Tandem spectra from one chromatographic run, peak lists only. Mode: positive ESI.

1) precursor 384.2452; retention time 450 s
<pre>
pico m/z 384.245, int. 23
pico m/z 311.161, int. 8
pico m/z 283.161, int. 5
pico m/z 255.113, int. 6
pico m/z 223.088, int. 5
pico m/z 201.085, int. 6
pico m/z 187.068, int. 5
pico m/z 181.080, int. 7
pico m/z 161.057, int. 8
pico m/z 153.087, int. 6
pico m/z 145.061, int. 13
pico m/z 139.072, int. 6
pico m/z 137.094, int. 8
pico m/z 135.113, int. 6
pico m/z 135.042, int. 100
pico m/z 131.047, int. 21
pico m/z 123.077, int. 11
pico m/z 123.040, int. 16
pico m/z 121.100, int. 7
pico m/z 117.066, int. 5
pico m/z 99.041, int. 8
pico m/z 91.051, int. 5
</pre>

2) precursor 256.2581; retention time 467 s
<pre>
pico m/z 256.259, int. 100
pico m/z 214.209, int. 4
pico m/z 183.096, int. 4
pico m/z 153.087, int. 4
pico m/z 137.093, int. 12
pico m/z 123.078, int. 5
pico m/z 119.083, int. 5
pico m/z 109.100, int. 7
pico m/z 102.094, int. 5
pico m/z 93.068, int. 4
pico m/z 88.075, int. 14
pico m/z 81.070, int. 7
pico m/z 74.061, int. 4
</pre>

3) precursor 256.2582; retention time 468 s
<pre>
pico m/z 256.257, int. 100
pico m/z 195.133, int. 4
pico m/z 149.092, int. 4
pico m/z 137.094, int. 10
pico m/z 123.078, int. 9
pico m/z 116.106, int. 4
pico m/z 115.053, int. 6
pico m/z 111.041, int. 5
pico m/z 109.065, int. 5
pico m/z 102.091, int. 10
pico m/z 97.066, int. 4
pico m/z 95.083, int. 5
pico m/z 88.074, int. 8
pico m/z 74.059, int. 5
</pre>

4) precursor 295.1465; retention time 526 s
<pre>
pico m/z 295.144, int. 37
pico m/z 293.166, int. 47
pico m/z 293.130, int. 45
pico m/z 237.105, int. 92
pico m/z 179.064, int. 41
pico m/z 151.076, int. 28
pico m/z 133.096, int. 42
pico m/z 123.078, int. 100
pico m/z 123.038, int. 30
pico m/z 109.102, int. 35
pico m/z 109.063, int. 39
pico m/z 102.089, int. 34
pico m/z 88.075, int. 34
</pre>

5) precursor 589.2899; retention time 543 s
<pre>
pico m/z 587.452, int. 9
pico m/z 329.150, int. 6
pico m/z 323.143, int. 3
pico m/z 303.154, int. 4
pico m/z 302.153, int. 18
pico m/z 301.150, int. 100
pico m/z 299.137, int. 5
pico m/z 288.146, int. 5
pico m/z 269.131, int. 4
pico m/z 255.114, int. 6
pico m/z 237.106, int. 3
pico m/z 223.087, int. 3
pico m/z 197.075, int. 5
pico m/z 195.094, int. 4
pico m/z 193.079, int. 4
pico m/z 183.060, int. 3
pico m/z 181.081, int. 8
pico m/z 139.072, int. 6
pico m/z 137.056, int. 5
pico m/z 123.078, int. 4
pico m/z 123.040, int. 14
pico m/z 121.061, int. 3
</pre>

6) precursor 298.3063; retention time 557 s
<pre>
pico m/z 298.306, int. 100
pico m/z 181.081, int. 7
pico m/z 159.115, int. 7
pico m/z 137.093, int. 14
pico m/z 123.114, int. 7
pico m/z 123.080, int. 17
pico m/z 113.062, int. 6
pico m/z 111.078, int. 6
pico m/z 109.101, int. 7
pico m/z 109.065, int. 13
pico m/z 105.070, int. 8
pico m/z 99.046, int. 8
pico m/z 97.101, int. 9
pico m/z 95.082, int. 7
pico m/z 85.102, int. 10
pico m/z 83.088, int. 6
pico m/z 81.070, int. 7
pico m/z 60.048, int. 5
</pre>

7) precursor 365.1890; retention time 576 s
<pre>
pico m/z 365.188, int. 26
pico m/z 363.203, int. 9
pico m/z 363.173, int. 7
pico m/z 307.146, int. 7
pico m/z 285.295, int. 18
pico m/z 284.292, int. 100
pico m/z 251.117, int. 8
pico m/z 237.107, int. 15
pico m/z 235.087, int. 7
pico m/z 223.092, int. 8
pico m/z 209.077, int. 10
pico m/z 199.964, int. 9
pico m/z 193.079, int. 6
pico m/z 181.084, int. 7
pico m/z 165.048, int. 7
pico m/z 137.056, int. 8
pico m/z 123.079, int. 22
pico m/z 123.040, int. 17
pico m/z 121.061, int. 8
pico m/z 109.064, int. 8
pico m/z 85.031, int. 6
pico m/z 83.089, int. 7
</pre>

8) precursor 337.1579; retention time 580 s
<pre>
pico m/z 337.156, int. 63
pico m/z 335.207, int. 75
pico m/z 335.176, int. 100
pico m/z 284.294, int. 47
pico m/z 279.149, int. 54
pico m/z 279.116, int. 60
pico m/z 277.173, int. 68
pico m/z 277.137, int. 91
pico m/z 256.263, int. 55
pico m/z 249.143, int. 47
pico m/z 223.088, int. 55
pico m/z 209.074, int. 57
pico m/z 193.081, int. 58
pico m/z 181.080, int. 44
pico m/z 135.116, int. 61
pico m/z 123.115, int. 66
pico m/z 123.076, int. 54
pico m/z 121.099, int. 42
pico m/z 109.101, int. 72
pico m/z 97.064, int. 90
pico m/z 83.087, int. 79
pico m/z 60.048, int. 66
</pre>

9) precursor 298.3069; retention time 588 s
<pre>
pico m/z 298.305, int. 100
pico m/z 296.111, int. 5
pico m/z 254.286, int. 6
pico m/z 223.092, int. 6
pico m/z 151.146, int. 6
pico m/z 137.094, int. 6
pico m/z 137.059, int. 4
pico m/z 130.121, int. 5
pico m/z 124.085, int. 5
pico m/z 123.114, int. 4
pico m/z 123.081, int. 7
pico m/z 121.098, int. 7
pico m/z 119.085, int. 6
pico m/z 116.102, int. 6
pico m/z 113.060, int. 5
pico m/z 111.079, int. 5
pico m/z 111.042, int. 9
pico m/z 109.065, int. 4
pico m/z 107.083, int. 5
pico m/z 97.104, int. 6
pico m/z 95.083, int. 11
pico m/z 60.048, int. 12
</pre>

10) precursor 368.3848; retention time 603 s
<pre>
pico m/z 368.381, int. 23
pico m/z 366.369, int. 100
pico m/z 284.293, int. 17
pico m/z 255.116, int. 12
pico m/z 239.092, int. 8
pico m/z 237.106, int. 37
pico m/z 223.095, int. 10
pico m/z 209.075, int. 22
pico m/z 197.078, int. 11
pico m/z 195.096, int. 8
pico m/z 183.062, int. 20
pico m/z 181.082, int. 16
pico m/z 179.102, int. 11
pico m/z 165.085, int. 8
pico m/z 163.076, int. 8
pico m/z 137.057, int. 17
pico m/z 123.080, int. 20
pico m/z 123.041, int. 52
pico m/z 121.062, int. 19
pico m/z 95.085, int. 11
pico m/z 74.100, int. 11
pico m/z 60.048, int. 13
</pre>

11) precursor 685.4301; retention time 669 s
<pre>
pico m/z 685.430, int. 100
pico m/z 683.592, int. 2
pico m/z 385.179, int. 1
pico m/z 369.184, int. 1
pico m/z 351.170, int. 1
pico m/z 329.151, int. 3
pico m/z 323.142, int. 1
pico m/z 313.159, int. 1
pico m/z 295.147, int. 2
pico m/z 267.119, int. 1
pico m/z 255.117, int. 2
pico m/z 253.098, int. 1
pico m/z 251.125, int. 1
pico m/z 237.108, int. 2
pico m/z 211.093, int. 1
pico m/z 209.075, int. 2
pico m/z 197.077, int. 1
pico m/z 195.096, int. 2
pico m/z 181.082, int. 2
pico m/z 179.064, int. 1
pico m/z 137.056, int. 3
pico m/z 123.040, int. 4
</pre>

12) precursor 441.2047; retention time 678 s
<pre>
pico m/z 439.227, int. 18
pico m/z 311.145, int. 25
pico m/z 267.114, int. 28
pico m/z 255.118, int. 45
pico m/z 253.135, int. 16
pico m/z 252.125, int. 16
pico m/z 251.125, int. 39
pico m/z 237.140, int. 25
pico m/z 237.107, int. 69
pico m/z 235.126, int. 18
pico m/z 223.091, int. 17
pico m/z 211.088, int. 17
pico m/z 209.076, int. 46
pico m/z 195.094, int. 48
pico m/z 193.081, int. 40
pico m/z 183.061, int. 28
pico m/z 181.082, int. 45
pico m/z 179.066, int. 25
pico m/z 165.050, int. 36
pico m/z 137.057, int. 22
pico m/z 123.040, int. 100
pico m/z 121.061, int. 42
</pre>

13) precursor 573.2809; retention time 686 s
<pre>
pico m/z 573.285, int. 25
pico m/z 571.492, int. 24
pico m/z 329.153, int. 59
pico m/z 313.158, int. 20
pico m/z 311.138, int. 30
pico m/z 295.148, int. 26
pico m/z 283.111, int. 23
pico m/z 269.133, int. 31
pico m/z 255.119, int. 45
pico m/z 237.105, int. 42
pico m/z 223.091, int. 43
pico m/z 221.114, int. 30
pico m/z 209.076, int. 33
pico m/z 197.075, int. 56
pico m/z 195.098, int. 42
pico m/z 193.079, int. 20
pico m/z 183.062, int. 31
pico m/z 181.080, int. 85
pico m/z 179.065, int. 27
pico m/z 138.062, int. 22
pico m/z 137.056, int. 49
pico m/z 123.040, int. 100
</pre>

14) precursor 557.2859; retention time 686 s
<pre>
pico m/z 555.272, int. 25
pico m/z 313.161, int. 23
pico m/z 311.143, int. 20
pico m/z 295.149, int. 35
pico m/z 255.118, int. 40
pico m/z 253.103, int. 29
pico m/z 251.124, int. 20
pico m/z 239.088, int. 24
pico m/z 237.107, int. 42
pico m/z 235.128, int. 25
pico m/z 223.092, int. 32
pico m/z 221.114, int. 27
pico m/z 209.074, int. 40
pico m/z 197.111, int. 20
pico m/z 197.076, int. 34
pico m/z 195.097, int. 52
pico m/z 193.081, int. 27
pico m/z 183.059, int. 28
pico m/z 181.081, int. 68
pico m/z 179.065, int. 26
pico m/z 137.056, int. 62
pico m/z 123.041, int. 100
</pre>

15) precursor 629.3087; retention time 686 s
<pre>
pico m/z 341.153, int. 33
pico m/z 329.152, int. 90
pico m/z 325.160, int. 38
pico m/z 323.143, int. 31
pico m/z 313.156, int. 30
pico m/z 311.144, int. 34
pico m/z 309.128, int. 27
pico m/z 295.152, int. 26
pico m/z 267.115, int. 29
pico m/z 255.116, int. 51
pico m/z 253.139, int. 23
pico m/z 253.102, int. 29
pico m/z 251.123, int. 30
pico m/z 237.108, int. 34
pico m/z 223.092, int. 26
pico m/z 209.078, int. 39
pico m/z 197.075, int. 45
pico m/z 195.097, int. 43
pico m/z 193.082, int. 33
pico m/z 181.080, int. 46
pico m/z 137.057, int. 69
pico m/z 123.040, int. 100
</pre>

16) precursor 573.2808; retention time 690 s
<pre>
pico m/z 573.284, int. 25
pico m/z 571.494, int. 27
pico m/z 329.156, int. 37
pico m/z 327.136, int. 23
pico m/z 313.158, int. 41
pico m/z 295.147, int. 32
pico m/z 283.112, int. 25
pico m/z 269.133, int. 22
pico m/z 267.116, int. 37
pico m/z 255.117, int. 50
pico m/z 253.138, int. 32
pico m/z 237.105, int. 32
pico m/z 223.089, int. 24
pico m/z 211.089, int. 25
pico m/z 209.076, int. 43
pico m/z 197.076, int. 54
pico m/z 195.096, int. 34
pico m/z 183.059, int. 25
pico m/z 181.080, int. 62
pico m/z 137.055, int. 44
pico m/z 123.041, int. 100
pico m/z 121.062, int. 23
</pre>

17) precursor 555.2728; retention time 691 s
<pre>
pico m/z 553.289, int. 23
pico m/z 313.154, int. 22
pico m/z 311.140, int. 26
pico m/z 309.160, int. 28
pico m/z 295.148, int. 44
pico m/z 295.110, int. 22
pico m/z 283.114, int. 21
pico m/z 267.115, int. 22
pico m/z 255.116, int. 24
pico m/z 253.103, int. 29
pico m/z 237.107, int. 56
pico m/z 235.128, int. 24
pico m/z 223.092, int. 21
pico m/z 221.113, int. 30
pico m/z 209.076, int. 31
pico m/z 197.076, int. 40
pico m/z 195.094, int. 36
pico m/z 193.081, int. 37
pico m/z 181.081, int. 61
pico m/z 179.064, int. 23
pico m/z 137.055, int. 45
pico m/z 123.041, int. 100
</pre>

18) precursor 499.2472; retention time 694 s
<pre>
pico m/z 499.250, int. 26
pico m/z 311.143, int. 23
pico m/z 309.164, int. 24
pico m/z 295.146, int. 35
pico m/z 267.117, int. 20
pico m/z 255.117, int. 45
pico m/z 251.123, int. 23
pico m/z 237.104, int. 45
pico m/z 235.127, int. 31
pico m/z 223.092, int. 42
pico m/z 221.113, int. 23
pico m/z 207.096, int. 18
pico m/z 197.075, int. 36
pico m/z 195.098, int. 46
pico m/z 193.079, int. 27
pico m/z 181.082, int. 90
pico m/z 179.101, int. 23
pico m/z 179.066, int. 25
pico m/z 177.087, int. 19
pico m/z 137.056, int. 42
pico m/z 123.040, int. 100
pico m/z 121.062, int. 19
</pre>

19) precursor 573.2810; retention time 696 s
<pre>
pico m/z 573.285, int. 19
pico m/z 571.493, int. 21
pico m/z 571.307, int. 24
pico m/z 329.152, int. 34
pico m/z 313.162, int. 24
pico m/z 255.117, int. 48
pico m/z 239.120, int. 17
pico m/z 239.085, int. 19
pico m/z 237.109, int. 29
pico m/z 223.089, int. 30
pico m/z 221.112, int. 22
pico m/z 209.075, int. 34
pico m/z 197.076, int. 45
pico m/z 195.096, int. 28
pico m/z 193.081, int. 22
pico m/z 183.060, int. 25
pico m/z 181.082, int. 61
pico m/z 179.064, int. 29
pico m/z 138.061, int. 18
pico m/z 137.055, int. 53
pico m/z 123.040, int. 100
pico m/z 121.062, int. 18
</pre>

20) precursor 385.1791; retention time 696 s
<pre>
pico m/z 383.198, int. 12
pico m/z 383.160, int. 12
pico m/z 295.145, int. 13
pico m/z 256.121, int. 15
pico m/z 255.118, int. 100
pico m/z 239.092, int. 13
pico m/z 237.105, int. 26
pico m/z 223.090, int. 16
pico m/z 209.073, int. 11
pico m/z 197.077, int. 23
pico m/z 195.093, int. 12
pico m/z 183.060, int. 51
pico m/z 181.082, int. 32
pico m/z 179.101, int. 12
pico m/z 179.064, int. 13
pico m/z 165.047, int. 12
pico m/z 163.070, int. 18
pico m/z 138.062, int. 15
pico m/z 137.055, int. 17
pico m/z 123.041, int. 63
pico m/z 121.062, int. 30
pico m/z 74.098, int. 21
</pre>

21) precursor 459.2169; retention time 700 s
<pre>
pico m/z 457.228, int. 17
pico m/z 329.155, int. 27
pico m/z 325.155, int. 13
pico m/z 295.150, int. 12
pico m/z 269.132, int. 36
pico m/z 255.118, int. 49
pico m/z 253.101, int. 14
pico m/z 237.106, int. 20
pico m/z 223.095, int. 10
pico m/z 211.091, int. 12
pico m/z 209.074, int. 17
pico m/z 197.076, int. 32
pico m/z 195.098, int. 20
pico m/z 183.060, int. 47
pico m/z 181.082, int. 27
pico m/z 179.068, int. 24
pico m/z 165.048, int. 11
pico m/z 138.064, int. 22
pico m/z 137.056, int. 55
pico m/z 123.041, int. 100
pico m/z 121.062, int. 21
pico m/z 74.099, int. 39
</pre>

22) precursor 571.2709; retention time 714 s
<pre>
pico m/z 569.288, int. 19
pico m/z 329.156, int. 26
pico m/z 325.159, int. 19
pico m/z 313.157, int. 21
pico m/z 311.143, int. 18
pico m/z 295.151, int. 16
pico m/z 255.119, int. 20
pico m/z 251.124, int. 16
pico m/z 239.087, int. 22
pico m/z 237.107, int. 26
pico m/z 223.092, int. 32
pico m/z 221.113, int. 19
pico m/z 211.095, int. 19
pico m/z 209.076, int. 28
pico m/z 197.075, int. 39
pico m/z 195.098, int. 32
pico m/z 193.082, int. 18
pico m/z 181.083, int. 45
pico m/z 163.071, int. 15
pico m/z 139.074, int. 19
pico m/z 137.056, int. 43
pico m/z 123.041, int. 100
</pre>

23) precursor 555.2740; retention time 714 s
<pre>
pico m/z 553.293, int. 27
pico m/z 311.142, int. 35
pico m/z 309.166, int. 23
pico m/z 295.147, int. 32
pico m/z 283.112, int. 23
pico m/z 279.118, int. 20
pico m/z 267.117, int. 24
pico m/z 255.117, int. 23
pico m/z 253.140, int. 25
pico m/z 253.102, int. 29
pico m/z 239.122, int. 24
pico m/z 237.108, int. 44
pico m/z 223.093, int. 46
pico m/z 211.092, int. 20
pico m/z 209.076, int. 35
pico m/z 197.077, int. 36
pico m/z 195.096, int. 48
pico m/z 193.081, int. 25
pico m/z 181.082, int. 75
pico m/z 137.056, int. 65
pico m/z 123.041, int. 100
pico m/z 74.100, int. 27
</pre>

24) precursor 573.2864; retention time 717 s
<pre>
pico m/z 571.294, int. 29
pico m/z 329.153, int. 36
pico m/z 313.159, int. 26
pico m/z 311.147, int. 33
pico m/z 309.166, int. 22
pico m/z 267.119, int. 26
pico m/z 255.118, int. 51
pico m/z 253.103, int. 32
pico m/z 251.122, int. 34
pico m/z 237.108, int. 32
pico m/z 235.128, int. 27
pico m/z 223.091, int. 28
pico m/z 221.114, int. 25
pico m/z 211.093, int. 24
pico m/z 209.078, int. 39
pico m/z 197.077, int. 54
pico m/z 195.098, int. 30
pico m/z 181.081, int. 64
pico m/z 179.102, int. 22
pico m/z 179.066, int. 23
pico m/z 137.057, int. 67
pico m/z 123.041, int. 100
</pre>

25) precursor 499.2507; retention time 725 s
<pre>
pico m/z 367.171, int. 20
pico m/z 309.164, int. 30
pico m/z 295.151, int. 23
pico m/z 267.120, int. 25
pico m/z 255.118, int. 29
pico m/z 253.138, int. 20
pico m/z 253.102, int. 25
pico m/z 251.124, int. 27
pico m/z 237.108, int. 55
pico m/z 235.127, int. 22
pico m/z 223.090, int. 39
pico m/z 209.076, int. 27
pico m/z 197.079, int. 22
pico m/z 195.099, int. 35
pico m/z 193.083, int. 22
pico m/z 181.083, int. 68
pico m/z 179.105, int. 21
pico m/z 179.067, int. 27
pico m/z 137.056, int. 35
pico m/z 123.041, int. 100
pico m/z 121.062, int. 19
pico m/z 74.098, int. 19
</pre>

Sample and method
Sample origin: Homo sapiens
Mass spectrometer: maXis
Preparation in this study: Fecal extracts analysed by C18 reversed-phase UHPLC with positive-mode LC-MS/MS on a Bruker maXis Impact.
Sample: material: feces; method: C18 RP-UHPLC, positive mode, Bruker maXis Impact; time: post supplementation; treatment: ketone supplementation with ketogenic diet
Title: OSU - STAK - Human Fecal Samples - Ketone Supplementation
